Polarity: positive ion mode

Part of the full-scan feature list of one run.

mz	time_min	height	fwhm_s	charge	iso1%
182.964	1.46	4.7e1	75	-	-
100.510	1.48	1.0e2	15	-	-
130.051	1.48	5.9e1	4	-	-
124.041	1.48	3.9e1	4	-	-
137.968	1.51	4.4e1	28	-	-
213.966	1.56	5.4e1	5	-	-
186.974	1.60	1.2e2	10	-	-
141.959	1.65	5.0e1	13	-	-
147.953	1.65	3.8e1	19	-	-
147.956	1.67	3.8e1	31	-	-
140.997	1.68	1.3e2	50	-	-
184.988	1.73	1.6e2	55	1	14
143.961	1.75	3.9e2	66	1	7
101.967	1.77	1.5e2	53	-	-
186.980	1.79	1.1e2	7	-	-
114.960	1.79	6.3e1	24	-	-
139.991	1.82	8.6e1	135	-	-
137.968	1.82	4.8e1	11	-	-
182.083	1.84	2.8e2	4	-	-
165.058	1.84	1.4e2	4	-	-
136.078	1.84	8.6e1	5	-	-
133.975	1.85	3.3e1	14	-	-
141.960	1.87	5.6e1	17	-	-
318.066	1.87	3.9e1	5	-	-
132.103	1.92	2.9e2	3	-	-
507.997	1.96	2.0e2	3	-	-
132.102	2.01	4.2e2	4	-	-
141.962	2.01	5.9e1	28	-	-
142.993	2.02	4.8e1	42	-	-
114.962	2.07	4.3e1	16	-	-
133.976	2.24	3.2e1	7	-	-
114.960	2.30	3.9e1	15	-	-
133.980	2.33	3.1e1	6	-	-
247.991	2.35	1.3e2	4	-	-
182.968	2.36	4.4e1	9	-	-
140.996	2.40	8.9e1	55	-	-
100.961	2.41	3.3e1	51	-	-
133.978	2.48	3.8e1	67	-	-
166.087	2.52	3.6e2	4	-	-
120.083	2.52	2.6e2	6	-	-
